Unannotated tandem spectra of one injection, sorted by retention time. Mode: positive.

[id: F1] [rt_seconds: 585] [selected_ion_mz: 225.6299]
No.	m/e	rel. int.
1	95.085	162
2	110.977	189
3	116.990	104
4	119.090	65
5	141.100	95
6	149.028	63
7	151.029	63
8	152.984	63
9	174.122	80
10	175.107	68
11	181.940	80
12	182.087	78
13	184.117	70
14	185.048	65
15	196.070	80
16	196.115	364
17	197.828	68
18	199.120	70
19	199.851	97
20	205.117	914
21	207.865	68
22	208.778	80
23	212.151	92
24	213.058	114
25	214.068	104
26	214.121	999
27	221.122	63
28	221.149	78
END

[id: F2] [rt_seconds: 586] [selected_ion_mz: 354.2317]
No.	m/e	rel. int.
1	81.067	50
2	95.015	43
3	109.103	41
4	161.133	56
5	187.107	61
6	188.153	48
7	189.077	54
8	191.020	48
9	192.126	50
10	196.109	149
11	205.118	199
12	205.203	45
13	223.890	45
14	257.067	46
15	295.195	56
16	321.892	72
17	324.063	43
18	327.790	46
19	329.276	41
20	335.128	58
21	339.223	71
22	347.216	65
23	348.315	46
24	349.036	50
25	349.059	61
26	352.250	41
27	352.701	67
28	354.234	999
END

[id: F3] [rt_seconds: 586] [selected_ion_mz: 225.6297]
No.	m/e	rel. int.
1	117.069	132
2	124.993	132
3	128.984	137
4	135.090	146
5	164.112	146
6	168.032	118
7	180.927	113
8	182.113	99
9	182.189	118
10	182.967	151
11	184.103	132
12	184.984	273
13	186.977	94
14	190.019	99
15	190.940	174
16	191.049	141
17	192.962	122
18	196.111	335
19	204.999	118
20	205.080	127
21	205.116	396
22	210.071	132
23	212.153	311
24	213.059	113
25	213.147	99
26	214.054	160
27	214.089	141
28	214.123	999
END

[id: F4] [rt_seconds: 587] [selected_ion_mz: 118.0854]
No.	m/e	rel. int.
1	96.992	53
2	115.025	76
3	118.088	999
END

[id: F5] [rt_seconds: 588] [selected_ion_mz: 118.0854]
No.	m/e	rel. int.
1	76.924	30
2	118.085	999
END

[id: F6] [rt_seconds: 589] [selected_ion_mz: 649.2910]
No.	m/e	rel. int.
1	181.089	36
2	196.111	40
3	248.145	21
4	249.112	20
5	264.139	34
6	266.154	41
7	280.166	71
8	283.044	20
9	284.056	44
10	310.073	46
11	310.109	98
12	311.189	20
13	322.113	21
14	324.087	53
15	325.094	42
16	338.106	160
17	339.103	25
18	340.116	201
19	364.121	22
20	391.107	24
21	405.123	34
22	420.143	90
23	421.148	44
24	466.190	25
25	603.247	49
26	604.255	25
27	630.718	20
28	649.292	999
END

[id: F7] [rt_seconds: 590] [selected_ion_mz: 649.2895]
No.	m/e	rel. int.
1	168.081	43
2	196.113	42
3	206.094	50
4	250.120	55
5	250.163	39
6	266.153	49
7	268.059	38
8	280.170	160
9	298.107	50
10	309.097	42
11	310.071	100
12	310.108	221
13	311.103	44
14	322.077	43
15	338.103	630
16	339.108	126
17	340.118	295
18	341.118	68
19	362.095	42
20	365.121	40
21	376.837	38
22	404.191	42
23	420.141	148
24	421.147	38
25	587.257	56
26	603.238	137
27	604.258	74
28	649.289	999
END

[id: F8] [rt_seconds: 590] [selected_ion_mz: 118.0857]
No.	m/e	rel. int.
1	116.968	154
2	117.959	69
3	117.979	36
4	118.085	999
END

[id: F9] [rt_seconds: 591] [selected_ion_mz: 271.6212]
No.	m/e	rel. int.
1	113.100	71
2	149.026	71
3	151.059	73
4	154.019	71
5	187.066	114
6	191.061	94
7	192.058	107
8	203.065	84
9	205.079	71
10	207.071	122
11	207.115	73
12	209.943	69
13	210.080	144
14	210.137	81
15	214.092	133
16	215.062	75
17	219.084	165
18	222.071	161
19	228.090	999
20	237.097	566
21	246.103	180
22	248.818	86
23	249.109	238
24	252.064	75
25	255.844	94
26	258.112	394
27	260.114	377
28	269.102	69
END

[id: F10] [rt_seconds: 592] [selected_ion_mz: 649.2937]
No.	m/e	rel. int.
1	105.031	72
2	209.120	86
3	238.159	72
4	243.097	79
5	266.153	104
6	267.159	95
7	268.260	79
8	280.065	66
9	280.170	86
10	284.047	84
11	304.876	95
12	310.107	737
13	311.108	237
14	318.037	65
15	323.087	83
16	324.082	77
17	325.095	65
18	338.102	949
19	339.103	83
20	340.116	420
21	341.120	120
22	342.121	86
23	403.182	153
24	404.193	101
25	437.821	72
26	603.246	345
27	604.257	174
28	649.291	999
END

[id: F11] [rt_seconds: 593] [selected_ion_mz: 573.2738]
No.	m/e	rel. int.
1	194.094	31
2	196.111	41
3	213.056	31
4	219.102	33
5	220.112	108
6	221.111	43
7	229.086	29
8	234.130	111
9	235.136	123
10	246.124	31
11	250.158	999
12	251.161	323
13	252.165	55
14	274.160	35
15	282.128	29
16	294.075	55
17	295.955	30
18	300.144	43
19	311.200	31
20	316.206	112
21	324.130	94
22	324.233	48
23	327.131	34
24	381.210	53
25	382.204	37
26	410.181	41
27	461.276	45
28	573.276	159
END

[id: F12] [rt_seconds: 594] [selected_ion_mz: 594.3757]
No.	m/e	rel. int.
1	86.097	20
2	109.101	25
3	140.022	20
4	221.123	20
5	227.058	20
6	297.693	20
7	300.296	19
8	311.678	19
9	337.223	40
10	338.707	20
11	349.151	19
12	354.214	27
13	359.708	32
14	382.210	20
15	387.202	22
16	402.250	20
17	411.255	37
18	423.762	23
19	424.242	31
20	450.326	21
21	467.314	26
22	506.779	20
23	507.350	25
24	508.316	20
25	580.887	28
26	588.898	21
27	591.255	22
28	594.377	999
END

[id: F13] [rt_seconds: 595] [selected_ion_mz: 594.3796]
No.	m/e	rel. int.
1	289.684	11
2	311.191	12
3	313.140	10
4	345.234	17
5	354.207	16
6	354.717	10
7	376.715	11
8	401.781	11
9	402.246	11
10	410.753	31
11	411.252	10
12	411.757	12
13	412.254	14
14	423.750	16
15	461.231	12
16	467.305	11
17	481.261	12
18	523.844	31
19	525.847	14
20	528.834	14
21	529.836	10
22	534.664	11
23	580.328	10
24	580.377	10
25	580.886	23
26	581.377	20
27	585.387	16
28	594.378	999
END

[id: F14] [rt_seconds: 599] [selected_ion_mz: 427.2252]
No.	m/e	rel. int.
1	101.066	30
2	122.104	39
3	152.168	60
4	177.074	29
5	227.021	30
6	240.237	28
7	243.064	29
8	244.099	33
9	264.134	39
10	265.082	101
11	266.091	38
12	271.910	28
13	293.175	33
14	313.139	76
15	314.149	45
16	324.078	34
17	331.899	46
18	339.109	28
19	356.188	37
20	357.865	47
21	358.897	30
22	368.877	30
23	379.082	30
24	380.879	31
25	381.200	46
26	387.257	28
27	403.135	29
28	427.223	999
END

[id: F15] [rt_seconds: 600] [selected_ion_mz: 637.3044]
No.	m/e	rel. int.
1	105.035	94
2	121.030	57
3	141.067	35
4	166.049	57
5	239.045	65
6	254.118	140
7	255.110	36
8	260.988	50
9	337.023	322
10	338.021	56
11	382.207	36
12	393.085	150
13	396.248	47
14	414.113	38
15	456.824	34
16	458.346	33
17	467.087	38
18	469.125	34
19	525.178	160
20	526.197	51
21	534.677	36
22	541.207	45
23	559.076	37
24	581.243	472
25	582.242	145
26	583.244	45
27	635.272	42
28	637.306	999
END

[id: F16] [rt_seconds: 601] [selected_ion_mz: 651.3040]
No.	m/e	rel. int.
1	241.216	121
2	242.220	30
3	245.136	57
4	267.121	30
5	268.173	32
6	282.196	26
7	298.074	31
8	308.054	27
9	310.071	51
10	310.107	133
11	322.113	28
12	324.085	47
13	338.100	171
14	339.103	83
15	340.118	158
16	390.087	42
17	413.175	77
18	420.148	68
19	449.288	31
20	466.188	56
21	581.249	34
22	595.255	29
23	605.267	44
24	629.245	27
25	637.307	88
26	649.299	62
27	649.394	29
28	651.304	999
END

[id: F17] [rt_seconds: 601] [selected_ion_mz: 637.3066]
No.	m/e	rel. int.
1	121.027	191
2	136.048	118
3	185.112	125
4	203.069	284
5	229.082	135
6	234.113	121
7	245.118	114
8	251.162	163
9	254.117	774
10	266.154	125
11	308.109	114
12	328.191	225
13	337.027	565
14	356.152	132
15	381.003	114
16	381.194	170
17	393.087	191
18	396.247	236
19	411.208	118
20	525.185	340
21	526.185	142
22	539.629	125
23	556.718	135
24	562.227	121
25	581.234	323
26	582.244	274
27	583.250	180
28	637.311	999
END

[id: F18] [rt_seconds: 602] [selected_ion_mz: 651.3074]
No.	m/e	rel. int.
1	187.094	46
2	241.214	188
3	242.217	44
4	245.134	70
5	266.156	49
6	282.184	67
7	309.070	65
8	310.107	62
9	324.083	74
10	338.100	239
11	339.105	102
12	340.115	256
13	364.116	93
14	392.159	41
15	409.251	77
16	413.178	164
17	415.111	40
18	420.143	187
19	431.227	43
20	436.131	40
21	449.212	38
22	449.282	67
23	595.243	46
24	605.256	40
25	613.412	42
26	614.407	38
27	649.281	76
28	651.304	999
END

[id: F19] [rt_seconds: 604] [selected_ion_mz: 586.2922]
No.	m/e	rel. int.
1	214.059	20
2	215.120	23
3	226.094	23
4	233.811	29
5	250.164	25
6	258.073	20
7	268.146	26
8	308.140	29
9	313.148	21
10	314.138	33
11	315.160	27
12	315.981	32
13	334.117	114
14	335.128	111
15	342.729	32
16	348.861	25
17	403.189	35
18	435.303	29
19	467.211	23
20	477.350	24
21	516.166	21
22	516.211	35
23	537.231	44
24	538.226	26
25	547.143	32
26	583.275	100
27	584.270	39
28	586.290	999
END

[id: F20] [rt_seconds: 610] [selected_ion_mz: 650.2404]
No.	m/e	rel. int.
1	136.039	22
2	175.926	27
3	181.086	85
4	182.094	23
5	196.113	177
6	201.060	26
7	210.125	32
8	236.156	26
9	238.159	45
10	240.255	24
11	266.155	218
12	267.049	36
13	272.064	26
14	284.060	40
15	284.161	113
16	308.095	43
17	310.069	44
18	310.107	155
19	313.155	27
20	320.097	26
21	325.091	28
22	338.104	469
23	339.076	26
24	339.107	97
25	340.119	163
26	403.281	26
27	618.415	35
28	650.238	999
END

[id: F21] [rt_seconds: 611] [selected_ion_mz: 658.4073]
No.	m/e	rel. int.
1	168.081	27
2	181.089	71
3	183.089	15
4	194.096	17
5	196.110	134
6	207.100	14
7	209.079	16
8	224.108	28
9	238.159	23
10	249.149	16
11	266.154	131
12	267.154	20
13	284.159	32
14	285.169	18
15	306.146	470
16	306.255	18
17	307.153	53
18	308.162	19
19	324.163	16
20	338.098	26
21	375.209	20
22	375.251	256
23	376.252	71
24	377.259	22
25	403.283	28
26	572.731	18
27	656.387	23
28	658.407	999
END

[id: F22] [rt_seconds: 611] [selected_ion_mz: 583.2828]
No.	m/e	rel. int.
1	194.093	91
2	250.157	97
3	252.065	46
4	252.172	394
5	258.076	676
6	259.077	76
7	271.092	48
8	272.095	75
9	273.068	46
10	284.168	51
11	286.028	114
12	286.072	999
13	287.075	266
14	288.084	198
15	289.096	70
16	312.138	52
17	338.108	121
18	351.098	51
19	352.120	66
20	449.806	51
21	469.171	73
22	535.221	83
23	537.237	709
24	538.246	180
25	539.246	91
26	554.011	51
27	581.263	243
28	583.278	924
END

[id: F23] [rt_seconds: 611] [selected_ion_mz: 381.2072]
No.	m/e	rel. int.
1	89.951	130
2	120.998	151
3	130.981	135
4	154.069	135
5	181.088	408
6	182.096	236
7	183.954	126
8	196.112	999
9	197.112	163
10	202.941	126
11	215.033	147
12	216.829	188
13	224.109	188
14	248.143	196
15	253.205	216
16	257.081	347
17	266.152	856
18	284.167	522
19	285.169	277
20	293.096	130
21	301.180	167
22	313.143	555
23	313.186	126
24	333.242	151
25	337.204	326
26	347.226	310
27	348.227	192
28	381.209	632
END

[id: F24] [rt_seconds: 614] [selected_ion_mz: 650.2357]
No.	m/e	rel. int.
1	105.032	53
2	121.030	45
3	242.042	66
4	254.118	362
5	255.121	96
6	260.055	69
7	266.152	50
8	284.053	160
9	296.090	47
10	298.069	92
11	308.054	57
12	310.068	57
13	310.104	85
14	313.147	69
15	324.089	142
16	325.096	68
17	338.054	49
18	338.104	525
19	339.108	999
20	340.111	214
21	341.117	45
22	375.881	70
23	419.183	47
24	487.308	46
25	594.682	52
26	648.233	45
27	648.368	73
28	650.238	791
END

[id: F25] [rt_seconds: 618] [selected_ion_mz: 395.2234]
No.	m/e	rel. int.
1	166.078	33
2	175.112	32
3	203.069	31
4	217.087	32
5	221.135	43
6	243.097	45
7	253.102	69
8	259.137	31
9	290.119	33
10	293.162	38
11	295.125	37
12	308.132	46
13	323.128	35
14	327.156	36
15	333.143	31
16	336.190	31
17	337.182	120
18	339.159	45
19	352.206	35
20	353.265	40
21	362.663	31
22	365.185	38
23	365.389	31
24	367.219	45
25	380.203	46
26	393.204	53
27	393.331	31
28	395.221	999
END

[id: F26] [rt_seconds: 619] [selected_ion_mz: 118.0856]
No.	m/e	rel. int.
1	76.932	109
2	118.086	999
END

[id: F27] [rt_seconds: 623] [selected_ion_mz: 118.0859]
No.	m/e	rel. int.
1	94.947	60
2	118.083	999
END

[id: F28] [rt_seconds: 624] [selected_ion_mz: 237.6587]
No.	m/e	rel. int.
1	81.074	83
2	85.099	55
3	100.989	73
4	109.100	83
5	131.001	283
6	132.006	128
7	132.050	100
8	149.011	705
9	153.932	111
10	165.162	73
11	167.023	436
12	169.030	73
13	199.139	156
14	208.138	118
15	216.784	48
16	216.955	97
17	217.106	118
18	217.144	944
19	226.123	41
20	226.151	999
21	235.160	149
END

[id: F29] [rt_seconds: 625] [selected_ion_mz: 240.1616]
No.	m/e	rel. int.
1	85.102	67
2	95.088	80
3	97.101	41
4	109.100	132
5	110.107	54
6	111.114	33
7	112.119	67
8	119.006	44
9	131.000	477
10	138.997	33
11	148.967	28
12	149.013	518
13	151.006	23
14	167.021	335
15	167.182	57
16	171.019	37
17	185.032	41
18	193.184	36
19	217.144	630
20	217.815	65
21	220.145	42
22	223.099	29
23	226.151	999
24	227.152	133
25	235.167	50
26	240.158	60
END

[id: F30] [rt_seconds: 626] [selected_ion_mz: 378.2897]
No.	m/e	rel. int.
1	99.118	18
2	112.029	79
3	121.030	37
4	131.005	63
5	149.012	28
6	167.023	59
7	218.136	22
8	223.049	46
9	226.151	20
10	245.161	17
11	254.166	21
12	259.092	21
13	259.262	17
14	267.274	52
15	269.095	19
16	313.142	36
17	323.226	42
18	341.238	61
19	341.305	142
20	342.241	68
21	342.316	27
22	350.661	18
23	359.246	170
24	359.318	42
25	360.249	20
26	360.320	28
27	376.173	26
28	378.292	999
END

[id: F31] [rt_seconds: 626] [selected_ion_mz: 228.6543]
No.	m/e	rel. int.
1	85.100	97
2	111.922	160
3	116.055	97
4	131.048	107
5	141.159	116
6	145.065	107
7	145.954	160
8	147.045	126
9	149.009	102
10	155.083	170
11	164.965	116
12	167.024	184
13	168.022	145
14	173.057	194
15	175.042	587
16	185.110	97
17	187.037	184
18	187.064	184
19	187.085	233
20	199.042	107
21	201.047	145
22	209.075	102
23	211.077	204
24	213.031	141
25	213.055	999
26	214.055	291
27	220.110	107
28	227.152	107
END

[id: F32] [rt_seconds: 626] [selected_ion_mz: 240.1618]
No.	m/e	rel. int.
1	85.100	65
2	86.977	40
3	95.085	56
4	109.099	89
5	130.974	47
6	130.999	56
7	131.051	44
8	141.158	96
9	149.012	353
10	150.024	94
11	152.994	51
12	167.025	423
13	168.930	30
14	168.991	35
15	174.899	54
16	192.907	49
17	198.958	44
18	210.925	91
19	217.109	51
20	217.146	802
21	217.749	70
22	218.072	33
23	219.146	63
24	220.820	61
25	221.015	49
26	226.150	999
27	228.145	63
28	233.935	44
END

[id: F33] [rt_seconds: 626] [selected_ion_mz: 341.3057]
No.	m/e	rel. int.
1	81.069	67
2	85.086	58
3	134.065	85
4	189.053	91
5	211.076	46
6	229.084	67
7	280.123	79
8	302.944	70
9	308.171	76
10	311.174	73
11	321.921	40
12	329.676	88
13	339.294	110
14	341.308	999
END

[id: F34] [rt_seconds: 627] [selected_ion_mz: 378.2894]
No.	m/e	rel. int.
1	90.976	61
2	93.015	61
3	97.024	61
4	99.117	55
5	112.027	151
6	118.078	59
7	121.026	74
8	137.124	51
9	149.009	98
10	161.034	62
11	191.011	49
12	254.160	51
13	259.094	70
14	267.271	229
15	311.159	51
16	313.147	83
17	331.223	49
18	338.134	51
19	341.239	68
20	341.306	337
21	355.406	55
22	356.107	55
23	359.314	95
24	360.114	64
25	360.246	72
26	365.289	49
27	367.889	55
28	378.290	999
END

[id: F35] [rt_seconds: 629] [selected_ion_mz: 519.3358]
No.	m/e	rel. int.
1	90.975	36
2	168.079	79
3	180.084	53
4	181.085	150
5	182.096	134
6	183.105	119
7	184.887	35
8	185.056	35
9	196.110	207
10	197.113	82
11	208.998	48
12	212.145	36
13	251.184	35
14	252.098	43
15	252.175	999
16	253.177	504
17	316.207	51
18	339.224	43
19	340.154	42
20	377.168	38
21	398.356	47
22	418.687	61
23	432.167	44
24	432.257	43
25	449.164	44
26	476.759	43
27	507.502	61
28	517.313	48
END

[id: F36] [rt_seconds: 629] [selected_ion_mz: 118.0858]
No.	m/e	rel. int.
1	76.931	43
2	118.085	999
END

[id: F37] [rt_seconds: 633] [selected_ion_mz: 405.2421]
No.	m/e	rel. int.
1	80.946	41
2	93.068	33
3	134.057	33
4	167.089	33
5	199.069	29
6	210.089	32
7	212.094	33
8	227.068	94
9	235.205	29
10	243.103	252
11	244.108	66
12	257.016	37
13	269.127	29
14	277.129	34
15	282.106	29
16	287.828	29
17	297.153	50
18	335.141	33
19	342.199	33
20	344.084	33
21	345.234	61
22	348.379	40
23	358.362	43
24	384.861	29
25	388.436	43
26	396.709	72
27	403.213	39
28	405.242	999
END

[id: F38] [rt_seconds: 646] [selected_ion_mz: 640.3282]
No.	m/e	rel. int.
1	121.029	166
2	150.055	70
3	163.148	88
4	166.051	777
5	168.078	87
6	175.040	155
7	181.102	85
8	182.098	64
9	187.039	110
10	196.111	512
11	203.068	372
12	204.076	62
13	234.114	114
14	239.154	75
15	248.143	93
16	266.152	526
17	267.151	90
18	267.175	52
19	284.168	341
20	285.167	84
21	300.875	59
22	328.194	236
23	396.253	766
24	397.253	219
25	450.879	53
26	620.442	87
27	638.435	102
28	640.324	999
END

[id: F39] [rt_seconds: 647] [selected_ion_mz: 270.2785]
No.	m/e	rel. int.
1	83.085	65
2	95.085	111
3	111.110	68
4	211.829	65
5	220.142	74
6	226.259	74
7	229.138	92
8	230.999	61
9	237.795	141
10	238.146	65
11	241.114	58
12	254.142	95
13	265.908	46
14	266.174	61
15	268.257	114
16	270.282	999
END

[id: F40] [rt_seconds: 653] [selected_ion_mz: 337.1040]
No.	m/e	rel. int.
1	90.978	80
2	133.972	68
3	143.023	72
4	164.907	103
5	202.888	65
6	210.892	46
7	216.885	110
8	227.185	106
9	254.834	49
10	254.894	106
11	259.095	53
12	274.839	72
13	290.078	46
14	301.037	95
15	303.106	87
16	308.169	68
17	312.886	42
18	331.854	80
19	334.768	46
20	337.104	999
END

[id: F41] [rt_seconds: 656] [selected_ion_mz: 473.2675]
No.	m/e	rel. int.
1	145.101	34
2	161.133	72
3	171.117	37
4	175.043	39
5	187.035	35
6	203.037	39
7	215.029	40
8	217.048	58
9	232.864	26
10	243.070	29
11	257.080	75
12	259.091	68
13	260.097	29
14	265.139	33
15	271.096	159
16	272.102	38
17	285.100	26
18	288.169	25
19	313.143	999
20	314.146	280
21	382.678	35
22	388.985	40
23	408.979	26
24	417.199	65
25	418.212	54
26	425.747	28
27	471.330	42
28	473.267	641
END

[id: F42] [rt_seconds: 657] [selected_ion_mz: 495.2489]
No.	m/e	rel. int.
1	83.084	50
2	107.082	55
3	221.015	45
4	244.097	63
5	265.068	63
6	274.843	65
7	275.254	60
8	285.004	55
9	292.147	80
10	310.084	48
11	335.065	68
12	335.126	463
13	336.134	65
14	362.839	75
15	367.080	40
16	377.157	63
17	382.992	40
18	387.255	90
19	426.769	43
20	429.760	50
21	437.198	48
22	440.731	43
23	452.081	45
24	458.730	48
25	460.776	45
26	492.283	75
27	493.366	43
28	495.248	999
END

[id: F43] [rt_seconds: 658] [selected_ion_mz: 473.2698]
No.	m/e	rel. int.
1	142.076	27
2	161.132	43
3	175.042	29
4	203.028	50
5	210.154	30
6	212.074	27
7	215.074	29
8	218.061	32
9	229.085	48
10	230.045	36
11	243.063	30
12	257.084	87
13	259.090	81
14	272.100	44
15	310.111	55
16	313.144	999
17	314.144	56
18	314.881	29
19	324.087	51
20	332.707	37
21	338.102	29
22	339.109	31
23	351.107	49
24	411.684	53
25	417.206	110
26	432.928	47
27	458.975	33
28	473.269	285
END

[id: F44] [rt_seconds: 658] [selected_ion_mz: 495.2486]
No.	m/e	rel. int.
1	80.947	68
2	124.082	118
3	139.001	68
4	176.995	132
5	203.066	64
6	234.126	64
7	251.155	93
8	257.117	64
9	265.085	79
10	267.096	100
11	268.056	79
12	306.038	68
13	308.953	107
14	335.132	559
15	336.046	64
16	362.940	100
17	371.262	93
18	371.693	118
19	395.936	64
20	402.304	68
21	405.255	86
22	432.766	97
23	433.814	118
24	442.724	86
25	450.819	68
26	463.216	100
27	468.191	82
28	495.246	999
END

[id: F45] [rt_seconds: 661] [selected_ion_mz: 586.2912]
No.	m/e	rel. int.
1	131.073	25
2	162.901	30
3	163.145	27
4	174.028	27
5	226.086	28
6	234.128	28
7	250.042	28
8	252.069	36
9	265.087	24
10	273.047	30
11	310.108	36
12	311.114	48
13	340.113	24
14	403.189	455
15	404.193	100
16	431.082	31
17	441.664	31
18	465.106	24
19	497.727	31
20	514.693	24
21	524.667	31
22	533.307	29
23	539.766	29
24	542.646	25
25	546.723	27
26	549.390	28
27	583.400	31
28	586.291	999
END

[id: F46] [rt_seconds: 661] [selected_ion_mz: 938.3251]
No.	m/e	rel. int.
1	137.126	35
2	196.117	37
3	211.093	38
4	234.125	38
5	252.163	41
6	256.063	78
7	284.161	38
8	300.105	54
9	304.148	37
10	307.151	62
11	334.017	51
12	335.273	50
13	340.115	322
14	341.124	89
15	363.142	68
16	554.218	71
17	587.257	40
18	596.605	41
19	599.214	999
20	600.220	333
21	601.227	77
22	602.211	48
23	628.295	38
24	737.651	38
25	795.394	37
26	866.361	54
27	935.439	45
28	936.410	40
END

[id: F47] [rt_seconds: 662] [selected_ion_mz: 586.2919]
No.	m/e	rel. int.
1	112.095	26
2	137.018	29
3	156.076	33
4	158.962	28
5	159.026	33
6	201.001	26
7	213.057	39
8	230.081	26
9	234.122	25
10	237.206	36
11	284.058	25
12	403.116	26
13	403.186	588
14	404.190	210
15	405.182	37
16	420.694	25
17	429.724	31
18	460.395	25
19	476.034	26
20	524.021	29
21	543.902	26
22	545.515	37
23	545.747	40
24	576.948	39
25	583.224	26
26	583.409	33
27	583.825	33
28	586.293	999
END

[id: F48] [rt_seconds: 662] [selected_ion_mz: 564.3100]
No.	m/e	rel. int.
1	162.124	23
2	195.821	24
3	224.051	23
4	231.096	35
5	256.104	29
6	256.146	31
7	257.159	27
8	260.146	24
9	265.084	30
10	266.139	26
11	269.084	71
12	269.119	37
13	271.092	40
14	284.024	26
15	296.288	26
16	297.141	31
17	309.150	36
18	321.151	27
19	325.141	115
20	326.148	31
21	339.155	80
22	353.212	31
23	354.216	35
24	368.999	25
25	381.205	999
26	382.210	225
27	383.203	27
28	564.308	389
END

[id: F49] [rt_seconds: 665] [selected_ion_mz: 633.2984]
No.	m/e	rel. int.
1	233.119	41
2	234.126	62
3	248.143	66
4	249.159	36
5	250.157	178
6	267.047	53
7	270.039	51
8	281.081	45
9	284.046	39
10	296.091	37
11	297.060	46
12	310.108	317
13	311.110	55
14	323.077	36
15	324.087	63
16	324.128	42
17	325.080	50
18	338.105	653
19	339.108	194
20	340.112	115
21	390.140	45
22	503.197	47
23	557.202	39
24	587.255	842
25	588.263	278
26	588.310	42
27	589.267	114
28	633.295	999
END

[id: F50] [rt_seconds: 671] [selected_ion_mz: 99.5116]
No.	m/e	rel. int.
1	88.004	398
2	90.003	224
3	92.944	188
4	97.009	999
END

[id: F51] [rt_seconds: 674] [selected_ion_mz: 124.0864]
No.	m/e	rel. int.
1	115.963	10
2	124.087	999
END

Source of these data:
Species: Citrus sinensis
Instrument: maXis 4G
Preparation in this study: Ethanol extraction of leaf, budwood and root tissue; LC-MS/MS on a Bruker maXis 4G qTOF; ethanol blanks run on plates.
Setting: orchard grove
Strain: Valencia scion
Extract: ethanol
Disease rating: 3
Genotype: rootstock Swingle
Material: Roots
Project: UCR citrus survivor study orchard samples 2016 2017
